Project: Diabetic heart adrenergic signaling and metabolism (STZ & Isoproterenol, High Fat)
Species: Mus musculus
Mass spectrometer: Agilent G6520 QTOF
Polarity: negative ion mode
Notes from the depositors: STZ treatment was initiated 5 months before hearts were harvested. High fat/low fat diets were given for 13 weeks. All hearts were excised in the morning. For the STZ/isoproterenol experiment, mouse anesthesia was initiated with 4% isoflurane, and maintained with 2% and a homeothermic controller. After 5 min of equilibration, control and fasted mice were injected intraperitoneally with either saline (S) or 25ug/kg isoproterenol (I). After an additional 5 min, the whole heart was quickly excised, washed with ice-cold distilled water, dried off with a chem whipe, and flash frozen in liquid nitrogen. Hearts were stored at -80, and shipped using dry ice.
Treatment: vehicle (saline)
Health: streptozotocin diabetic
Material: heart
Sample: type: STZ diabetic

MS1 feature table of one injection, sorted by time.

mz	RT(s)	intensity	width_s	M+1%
286.902	102	1.6e3	11	-
470.244	102	1.2e3	14	-
472.237	102	9.7e2	6	-
288.059	102	9.1e2	7	-
317.085	102	8.4e2	8	-
164.973	102	8.2e2	12	-
486.233	102	8.1e2	7	-
162.832	102	7.9e2	12	-
232.918	103	3.8e3	11	-
198.948	103	1.0e3	48	-
162.834	103	8.4e2	14	-
116.963	104	1.6e3	15	-
487.269	104	1.3e3	20	-
232.993	104	1.0e3	16	-
204.907	104	9.8e2	15	-
246.892	104	8.1e2	12	-
306.066	104	7.9e2	13	-
462.277	105	1.2e3	4	-
813.505	105	9.9e2	36	-
136.888	105	9.8e2	14	-
176.976	105	9.5e2	15	-
874.505	105	9.3e2	10	66
198.888	105	8.2e2	14	-
208.928	106	1.5e3	15	-
180.923	106	9.3e2	10	-
141.012	107	3.0e3	17	-
197.801	107	2.0e3	19	-
138.935	107	1.0e3	15	-
160.837	107	8.8e2	16	-
357.096	107	8.4e2	12	-
872.523	108	1.1e3	11	56
601.315	108	1.1e3	8	-
136.931	108	8.0e2	25	-
195.804	109	1.5e3	17	-
523.267	109	9.0e2	13	-
199.798	109	8.5e2	16	-
701.478	110	2.7e3	10	53
563.271	110	1.4e3	8	-
469.215	110	1.3e3	11	-
547.285	111	1.4e3	12	-
